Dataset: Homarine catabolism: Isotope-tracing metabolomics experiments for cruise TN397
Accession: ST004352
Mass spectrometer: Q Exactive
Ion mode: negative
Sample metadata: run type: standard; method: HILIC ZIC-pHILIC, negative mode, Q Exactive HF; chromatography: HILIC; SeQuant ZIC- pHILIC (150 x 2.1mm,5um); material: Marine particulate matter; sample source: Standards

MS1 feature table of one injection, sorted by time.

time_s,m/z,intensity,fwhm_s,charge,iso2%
46,243.1001,4.2e4,8,-,-
46,105.9823,4.1e4,8,-,-
46,159.0306,3.8e4,5,-,-
46,123.0303,3.7e4,6,-,-
47,95.9750,7.4e4,84,-,-
47,215.0097,4.2e4,14,-,-
47,129.0450,4.1e4,6,-,-
47,228.0891,6.1e4,18,-,-
47,164.0571,5.2e4,7,-,-
47,150.0301,5.0e4,14,-,-
47,131.0435,4.4e4,9,-,-
48,213.0889,8.5e4,5,-,-
48,201.0892,6.8e4,10,-,-
50,228.0698,4.8e4,16,-,-
50,146.0241,3.7e4,10,-,-
51,61.0270,1.0e5,32,-,-
52,61.0360,1.1e5,6,-,-
52,237.0895,5.2e4,11,-,-
52,151.0393,4.3e4,14,-,-
54,129.0548,5.5e4,25,-,-
57,214.0799,6.6e4,12,-,-
58,213.0890,6.3e4,8,-,-
58,154.0614,5.7e4,8,-,-
58,115.0035,3.8e4,16,-,-
60,201.0892,8.2e4,5,-,-
60,93.0194,6.6e4,9,-,-
60,114.9351,5.9e4,15,-,-
60,91.0390,5.1e4,25,-,-
60,137.0541,3.8e4,8,-,-
62,213.0891,1.1e5,8,-,-
62,473.2834,5.1e4,21,-,-
62,124.0588,4.4e4,9,-,-
62,189.0890,4.1e4,15,-,-
63,311.1693,4.0e4,7,-,-
64,158.0465,1.7e5,12,-,-
64,110.0713,7.1e4,15,-,-
64,146.0464,7.0e4,26,-,-
64,103.0292,5.9e4,13,-,-
64,159.0304,4.8e4,16,-,-
64,241.0846,4.6e4,18,-,-
64,158.0546,4.0e4,6,-,-
64,176.0461,3.8e4,10,-,-
65,248.9014,3.8e4,7,-,-
66,166.0616,1.0e5,18,-,-
66,229.0845,5.5e4,18,-,-
66,97.0033,5.1e4,36,-,-
66,205.0728,4.4e4,16,-,-
66,152.0822,4.1e4,6,-,-
68,149.0825,8.4e4,44,-,-
68,182.0467,5.2e4,16,-,-
68,187.0621,1.7e5,14,-,-
68,140.0457,1.3e5,21,-,-
68,191.0935,1.1e5,14,-,-
68,204.0888,1.1e5,23,-,-
68,191.0572,7.2e4,12,-,-
68,218.1048,6.3e4,32,-,-
68,96.0193,6.1e4,32,-,-
68,114.9346,6.1e4,8,-,-
68,148.0702,5.8e4,12,-,-
68,143.0817,4.0e4,4,-,-
69,175.0620,3.0e5,29,-,-
69,172.0623,2.9e5,20,-,-
69,146.0545,1.4e5,9,-,-
69,152.0458,1.3e5,22,-,-
69,117.0449,1.0e5,27,-,-
69,123.0190,9.6e4,24,-,-
69,228.0890,8.8e4,25,-,-
69,93.0277,8.3e4,11,-,-
69,112.0394,7.9e4,31,-,-
69,61.0042,7.2e4,30,-,-
69,108.0445,7.2e4,12,-,-
69,193.0728,6.7e4,16,-,-
69,134.0545,6.2e4,21,-,-
69,93.0197,5.9e4,6,-,-
69,228.0699,5.6e4,17,-,-
69,137.0711,5.4e4,29,-,-
69,177.0411,4.6e4,7,-,-
69,97.0509,4.6e4,8,-,-
69,249.1786,4.0e4,7,-,-
70,61.9982,1.4e5,46,-,-
70,214.0804,8.9e4,21,-,-
70,243.1000,7.0e4,33,-,-
70,85.0032,6.3e4,6,-,-
70,83.0433,4.7e4,12,-,-
71,178.0617,6.9e4,21,-,-
71,211.0737,6.8e4,30,-,-
71,126.0300,6.5e4,29,-,-
71,139.0617,6.0e4,18,-,-
71,141.0661,5.1e4,18,-,-
71,123.0303,5.0e4,12,-,-
71,179.0935,4.5e4,10,-,-
72,65.9974,3.0e5,22,-,-
72,177.0777,2.9e5,28,-,-
72,67.0289,2.7e5,24,-,-
72,108.0193,2.6e5,28,-,-
72,144.0560,2.5e5,22,-,-
72,116.0245,2.3e5,26,-,-
72,190.0730,1.7e5,8,-,-
72,98.9658,1.7e5,95,-,-
72,165.0776,1.5e5,21,-,-
72,137.0460,9.8e4,25,-,-
72,169.0515,8.3e4,15,-,-
72,199.0736,8.1e4,16,-,-
72,143.0355,7.4e4,28,-,-
72,255.1000,4.4e4,12,-,-
73,159.0670,4.6e5,28,1,-
73,186.0781,4.3e5,32,-,-
73,96.0557,4.3e5,20,-,-
73,138.0665,3.6e5,29,-,-
73,93.0084,3.3e5,15,-,-
73,162.0667,2.9e5,28,-,-
73,89.0134,2.8e5,16,-,-
73,173.0827,2.8e5,16,-,-
73,69.0083,2.6e5,23,-,-
73,198.0783,2.2e5,15,-,-
73,119.0242,2.1e5,12,-,-
73,125.0347,1.9e5,21,-,-
73,213.0893,1.8e5,16,-,-
73,173.0463,1.7e5,13,-,-
73,216.0890,1.6e5,11,-,-
73,225.0894,1.6e5,14,-,-
73,184.0624,1.5e5,26,-,-
73,164.0823,1.5e5,12,-,-
73,200.0939,1.4e5,21,-,-
73,115.0292,1.3e5,9,-,-
73,156.0560,1.3e5,19,-,-
73,210.0784,1.1e5,16,-,-
73,117.0198,1.1e5,5,-,-
73,147.0305,1.0e5,15,-,-
73,119.0354,1.0e5,21,-,-
73,142.0402,1.0e5,18,-,-
73,155.0356,9.9e4,16,-,-
73,134.0589,9.0e4,36,-,-
73,165.0407,8.7e4,10,-,-
73,196.0627,8.4e4,21,-,-
73,119.0479,7.6e4,16,-,-
73,180.0774,7.4e4,17,-,-
73,96.0445,6.9e4,16,-,-
73,147.0556,6.8e4,6,-,-
73,192.0888,6.2e4,7,-,-
73,105.9823,6.1e4,5,-,-
73,100.0030,6.1e4,49,-,-
73,176.0937,6.0e4,22,-,-
73,106.0969,5.9e4,10,-,-
73,99.0554,5.3e4,33,-,-
73,119.0434,4.7e4,11,-,-
73,158.0352,4.6e4,12,-,-
73,238.1278,4.3e4,6,-,-
74,545.1023,1.8e5,10,1,-
75,239.1129,4.1e4,36,-,-
77,293.1765,7.2e4,55,-,-
77,114.9347,6.4e4,14,-,-
78,239.0676,1.5e5,8,-,-
79,73.0158,9.2e4,15,-,-
79,248.7665,5.2e4,12,-,-
79,129.0297,5.0e4,17,-,-
80,413.0775,4.9e5,9,1,-
80,336.3279,6.5e4,68,-,-
80,199.1702,4.9e4,16,-,-
81,93.0083,3.0e5,5,-,-
81,263.9395,1.3e5,5,-,-
81,94.0036,9.3e4,42,-,-
81,93.0195,6.6e4,42,-,-
82,107.0241,4.0e5,30,-,-
82,76.9869,3.5e5,19,-,-
82,135.0304,1.7e5,5,-,-
82,161.0462,1.7e5,7,-,-
82,160.0622,1.5e5,6,-,-
82,76.0029,1.4e5,15,-,-
82,265.9375,1.4e5,5,-,-
82,109.0509,1.3e5,5,-,-
82,187.0734,9.4e4,11,-,-
82,176.0825,9.3e4,39,-,-
82,61.0268,8.7e4,25,-,-
82,201.0890,7.9e4,7,-,-
82,154.0615,6.9e4,21,-,-
82,179.0570,6.5e4,21,-,-
82,137.0711,6.4e4,24,-,-
82,227.1050,5.8e4,5,-,-
82,116.0344,5.2e4,13,-,-
82,199.0621,5.1e4,5,-,-
82,200.0575,4.5e4,11,-,-
83,123.0667,1.6e5,23,-,-
84,227.1257,5.1e4,10,-,-
85,114.9350,7.2e4,15,-,-
86,333.1925,3.2e5,8,-,-
87,146.9651,5.7e4,7,-,-
88,76.9869,3.3e5,5,-,-
88,164.0459,1.1e5,30,-,-
88,159.0305,5.4e4,16,-,-
88,99.0553,4.8e4,13,-,-
89,317.1245,1.9e5,7,-,-
89,61.0360,1.3e5,20,-,-
89,175.0971,1.3e5,7,-,-
89,171.1385,1.2e5,11,-,-
89,61.0041,9.7e4,16,-,-
89,229.1447,8.5e4,5,-,-
89,333.1561,3.8e4,7,-,-
89,134.0464,4.6e4,10,-,-
90,189.0891,4.1e4,8,-,-
91,129.0297,4.2e4,13,-,-
93,122.0350,4.1e5,12,-,-
93,146.0544,6.5e4,5,-,-
93,199.0622,3.9e4,5,-,-
94,124.0507,4.1e5,11,-,-
94,117.0199,7.9e4,9,-,-
94,155.0356,7.6e4,16,-,-
94,146.0465,7.2e4,7,-,-
94,114.9352,6.5e4,10,-,-
94,237.0896,4.8e4,6,-,-
94,178.0618,4.7e4,8,-,-
94,105.9825,4.6e4,7,-,-
95,61.0175,4.6e5,9,-,-
95,258.1350,1.0e5,7,-,-
95,83.0433,5.7e4,19,-,-
95,227.1050,5.0e4,7,-,-
95,108.0445,4.4e4,5,-,-
95,122.0545,3.9e4,8,-,-
96,303.1090,1.7e5,7,-,-
96,303.0346,7.0e4,7,-,-
96,239.1402,6.9e4,67,-,-
97,563.1127,2.3e5,5,-,-
97,131.0705,1.8e5,7,-,-
97,259.1536,1.4e5,15,-,-
97,93.0448,9.4e4,14,-,-
97,492.1407,7.6e4,5,-,-
97,211.0736,6.6e4,10,-,-
97,473.2830,4.6e4,23,-,-
98,165.0403,1.9e5,9,-,-
98,115.0292,6.6e4,7,-,-
99,217.1081,2.3e5,7,-,-
99,344.0485,1.1e5,7,-,-
100,177.0916,1.2e5,10,-,-
100,273.0983,1.0e5,7,-,-
100,61.0367,6.8e4,13,-,-
100,197.1180,5.7e4,5,-,-
100,321.1461,4.6e4,15,-,-
100,227.1190,4.5e4,21,-,-
101,240.0435,1.3e5,5,-,-
101,199.1702,4.1e4,6,-,-
102,244.1193,1.4e5,6,-,-
103,129.0912,4.2e5,7,-,-
103,157.0863,7.2e4,5,-,-
103,154.0614,3.9e4,5,-,-
105,119.0354,7.2e4,13,-,-
106,201.1129,1.9e5,7,-,-
106,147.0838,1.9e5,8,-,-
106,171.1021,6.0e4,10,-,-
106,116.9335,4.4e4,11,-,-
107,215.0924,4.3e5,7,1,-
107,61.0014,3.4e5,7,-,-
107,213.1132,1.4e5,9,-,-
107,146.9652,4.8e4,8,-,-
107,141.0660,4.3e4,8,-,-
107,243.0999,3.8e4,7,-,-
108,68.9946,9.1e4,4,-,-
108,90.9702,7.0e4,27,-,-
108,123.0442,5.8e4,9,-,-
108,114.0550,5.4e4,9,-,-
108,80.0107,4.0e4,7,-,-
109,117.0547,5.5e4,8,-,-
109,321.1460,3.8e4,5,-,-
109,132.0195,3.7e4,6,-,-
109,84.0192,1.6e5,9,-,-
110,203.0929,1.6e5,9,-,-
110,122.0714,1.3e5,17,-,-
110,213.0892,1.2e5,6,-,-
110,117.0448,1.1e5,13,-,-
110,117.0194,1.0e5,17,-,-
110,80.0243,7.1e4,15,-,-
110,196.0626,6.8e4,21,-,-
110,110.0714,6.7e4,12,-,-
110,71.0127,6.7e4,18,-,-
110,158.0353,6.2e4,6,-,-
110,176.0936,5.5e4,12,-,-
110,178.0730,3.9e4,6,-,-
111,231.0875,2.8e5,7,-,-
111,159.0479,8.8e4,5,-,-
111,238.1280,6.8e4,13,-,-
111,227.1050,5.3e4,11,-,-
111,117.0911,4.1e4,13,-,-
112,191.0381,1.5e5,5,-,-
112,103.0391,1.0e5,9,-,-
112,211.9124,4.2e4,8,-,-
113,78.9178,1.4e5,13,-,-
113,275.1143,1.3e5,5,-,-
113,158.0717,7.7e4,12,-,-
114,287.0777,3.8e5,7,-,-
114,61.1151,2.8e5,64,-,-
114,80.9158,2.6e5,7,-,-
114,188.0575,8.5e4,29,-,-
114,201.0891,8.4e4,10,-,-
114,102.0268,6.9e4,17,-,-
114,221.1548,4.7e4,20,-,-
115,91.0390,6.7e4,18,-,-
116,69.0083,3.2e5,8,-,-
116,191.0710,3.2e5,7,-,-
116,84.0192,2.9e5,5,-,-
116,127.0504,1.6e5,7,-,-
116,110.0431,1.5e5,7,-,-
116,85.0396,1.3e5,8,-,-
116,79.0290,1.3e5,23,-,-
116,235.1215,1.0e5,39,-,-
116,214.0806,1.0e5,16,-,-
116,248.7668,9.5e4,7,-,-
116,123.0442,7.9e4,8,-,-
116,112.0143,6.2e4,19,-,-
117,98.0349,1.6e5,7,-,-
117,112.0506,1.2e5,13,-,-
117,146.0545,8.3e4,15,-,-
117,179.0570,7.0e4,11,-,-
117,96.0193,6.1e4,14,-,-
118,170.9963,8.6e4,29,-,-
118,99.0553,6.5e4,6,-,-
119,83.0127,1.8e5,9,-,-
119,61.0272,1.2e5,9,-,-
119,107.0604,5.9e4,7,-,-
119,176.0825,8.2e4,30,-,-
119,211.0737,6.5e4,12,-,-
119,193.0868,6.0e4,8,-,-
120,171.0115,1.7e5,5,-,-
121,134.8938,6.7e4,7,-,-
121,146.0240,3.9e4,6,-,-
122,201.0767,3.9e5,6,-,-
122,114.9351,7.6e4,7,-,-
123,229.0717,1.8e5,6,-,-
123,271.0829,1.6e5,7,-,-
123,61.0362,9.8e4,11,-,-
123,90.9703,5.7e4,10,-,-
123,473.2832,4.0e4,5,-,-
124,129.0297,5.0e4,6,-,-
126,206.0821,2.2e5,7,-,-
127,135.0443,1.3e5,5,-,-
127,142.0403,8.3e4,6,-,-
127,148.0111,7.8e4,5,-,-
129,108.0193,3.8e5,5,-,-
129,76.9869,3.6e5,7,-,-
129,107.0370,2.0e5,16,-,-
129,119.0605,1.9e5,19,-,-
129,104.0244,1.8e5,12,-,-
129,84.0273,1.5e5,15,-,-
129,117.0194,1.5e5,7,-,-
129,155.0357,1.2e5,19,-,-
129,119.0354,1.0e5,11,-,-
129,129.0548,1.0e5,5,-,-
129,94.0036,8.7e4,31,-,-
129,239.1063,7.2e4,12,-,-
129,154.0614,7.2e4,7,-,-
129,123.0191,7.2e4,6,-,-
129,125.0711,5.2e4,7,-,-
129,108.0445,4.8e4,6,-,-
130,114.9353,8.5e4,6,-,-
130,128.0345,6.4e4,29,-,-
130,293.1767,5.5e4,5,-,-
131,71.0127,3.1e5,9,-,-
131,84.0080,2.1e5,186,-,-
131,61.0045,1.0e5,13,-,-
131,248.7664,7.0e4,14,-,-
131,146.9652,6.4e4,10,-,-
131,61.0361,1.2e5,14,-,-
131,61.0271,1.1e5,25,-,-
131,154.0866,1.1e5,21,-,-
131,117.0912,4.8e4,9,-,-
132,237.1245,4.2e5,44,-,-
133,93.0003,2.7e5,6,-,-
133,74.9896,2.3e5,5,-,-
133,93.0181,1.6e5,6,-,-
133,76.0029,1.4e5,12,-,-
133,277.0682,1.4e5,8,-,-
133,87.0189,8.0e4,10,-,-
134,65.9974,3.7e5,14,-,-
134,67.0290,3.5e5,14,-,-
134,134.0715,3.3e5,8,-,-
134,113.0347,2.3e5,8,-,-
134,85.0396,1.2e5,6,-,-
134,84.0444,1.1e5,18,-,-
134,72.9920,9.3e4,8,-,-
134,93.0447,9.0e4,25,-,-
135,143.0706,2.2e5,6,-,-
135,103.0389,2.1e5,6,-,-
135,140.0457,1.2e5,9,-,-
135,121.0591,1.0e5,13,-,-
135,125.0712,8.7e4,8,-,-
135,123.0442,6.8e4,6,-,-
136,269.0673,2.7e5,4,-,-
136,123.0667,2.0e5,12,-,-
136,96.0445,6.6e4,7,-,-
137,119.0241,4.7e5,5,-,-
137,144.0560,4.6e5,6,-,-
137,146.0716,4.6e5,6,-,-
137,138.0665,4.6e5,8,-,-
137,202.0732,4.3e5,5,-,-
137,200.0940,4.2e5,4,-,-
137,162.0778,4.1e5,4,-,-
137,173.0827,4.0e5,8,-,-
137,190.0731,3.9e5,4,-,-
137,115.0391,3.9e5,5,-,-
137,161.0462,3.8e5,4,-,-
137,135.0555,3.7e5,6,-,-
137,225.0893,3.7e5,6,-,-
